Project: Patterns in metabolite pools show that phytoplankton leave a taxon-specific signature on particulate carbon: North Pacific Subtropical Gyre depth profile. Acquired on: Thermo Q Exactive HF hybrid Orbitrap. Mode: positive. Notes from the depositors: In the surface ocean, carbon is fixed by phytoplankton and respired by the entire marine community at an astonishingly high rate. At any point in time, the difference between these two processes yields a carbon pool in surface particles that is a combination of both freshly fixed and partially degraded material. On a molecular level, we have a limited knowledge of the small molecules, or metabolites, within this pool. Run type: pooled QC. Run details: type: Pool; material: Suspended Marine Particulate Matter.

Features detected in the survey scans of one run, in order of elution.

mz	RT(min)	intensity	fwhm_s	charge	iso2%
160.984	5.89	2.3e5	4	-	-
133.033	5.89	2.2e5	1	-	-
301.888	5.89	2.1e5	4	-	-
504.834	5.89	2.0e5	4	-	-
140.996	5.89	1.9e5	4	-	-
91.505	5.89	1.8e5	4	-	-
174.957	5.89	1.8e5	4	-	-
294.405	5.89	1.8e5	4	-	-
143.011	5.89	1.8e5	183	-	-
126.006	5.89	1.7e5	3	-	-
90.009	5.89	1.7e5	3	-	-
506.833	5.89	1.6e5	4	-	-
169.472	5.89	1.5e5	4	-	-
149.956	5.89	1.5e5	3	-	-
227.936	5.89	1.4e5	4	-	-
346.362	5.89	1.4e5	4	-	-
212.446	5.89	1.4e5	4	-	-
480.834	5.89	1.3e5	4	-	-
195.050	5.89	1.3e5	5	-	-
182.022	5.89	1.3e5	4	-	-
130.035	5.89	1.2e5	4	-	-
146.519	5.89	1.2e5	3	-	-
212.986	5.89	1.2e5	5	-	-
188.986	5.89	1.2e5	4	-	-
140.991	5.89	1.2e5	4	-	-
132.032	5.89	1.1e5	6	-	-
182.033	5.89	1.1e5	6	-	-
98.014	5.89	1.1e5	5	-	-
617.696	5.89	1.1e5	1	-	-
189.985	5.89	1.1e5	4	-	-
197.048	5.89	1.1e5	5	-	-
99.014	5.89	1.0e5	1	-	-
112.518	5.89	1.0e5	3	-	-
265.886	5.89	9.9e4	4	-	-
171.006	5.89	9.7e4	11	-	-
495.797	5.89	9.7e4	4	-	-
348.350	5.89	9.4e4	4	-	-
291.916	5.89	9.2e4	3	-	-
607.746	5.89	9.1e4	4	-	-
214.983	5.89	8.7e4	6	-	-
130.522	5.89	8.6e4	8	-	-
404.817	5.89	7.7e4	4	-	-
170.971	5.89	7.6e4	2	-	-
219.976	5.89	7.2e4	4	-	-
199.015	5.89	7.0e4	5	-	-
283.371	5.89	6.9e4	4	-	-
184.030	5.89	6.9e4	5	-	-
533.843	5.89	6.9e4	3	-	-
237.020	5.89	6.8e4	4	-	-
293.855	5.89	6.7e4	4	-	-
658.723	5.89	6.7e4	4	-	-
162.983	5.89	6.3e4	5	-	-
176.952	5.89	6.1e4	3	-	-
288.920	5.89	6.1e4	1	-	-
534.828	5.89	6.1e4	5	-	-
570.713	5.89	6.1e4	3	-	-
199.021	5.89	5.9e4	5	-	-
250.397	5.89	5.3e4	3	-	-
609.744	5.89	5.3e4	3	-	-
157.989	5.89	5.2e4	5	-	-
189.959	5.89	5.0e4	7	-	-
156.966	5.89	5.0e4	3	-	-
271.402	5.90	8.4e4	3	-	-
115.060	5.90	8.2e4	6	-	-
297.188	5.90	7.7e4	4	-	-
368.864	5.90	6.4e4	3	-	-
208.420	5.90	6.2e4	3	-	-
268.455	5.90	6.0e4	4	-	-
90.007	5.90	5.5e4	4	-	-
207.477	5.90	5.2e4	3	-	-
140.015	5.90	4.9e4	215	-	-
336.901	5.91	6.6e4	3	-	-
273.207	5.91	6.3e4	5	-	-
111.520	5.91	3.6e5	5	-	-
112.519	5.91	1.3e5	5	-	-
99.513	5.91	1.2e5	4	-	-
103.032	5.91	9.5e4	16	-	-
170.971	5.91	8.7e4	4	-	-
134.530	5.91	7.5e4	4	-	-
252.428	5.91	7.2e4	2	-	-
366.866	5.91	6.8e4	2	-	-
133.031	5.91	6.8e4	4	-	-
184.018	5.91	5.3e4	4	-	-
320.927	5.91	4.8e4	3	-	-
143.959	5.91	4.6e4	3	-	-
535.839	5.92	2.9e5	4	1	-
481.818	5.92	2.4e5	4	-	-
509.814	5.92	1.4e5	4	-	-
273.400	5.92	1.1e5	4	-	-
308.861	5.92	1.0e5	3	-	-
200.973	5.92	8.6e4	7	-	-
188.979	5.92	7.5e4	4	-	-
284.402	5.92	7.4e4	4	-	-
302.914	5.92	7.2e4	4	-	-
308.403	5.92	7.2e4	3	-	-
273.892	5.92	6.7e4	4	-	-
352.869	5.92	6.1e4	3	-	-
198.046	5.92	6.1e4	5	-	-
194.986	5.92	4.6e4	5	-	-
227.983	5.92	7.3e5	6	-	-
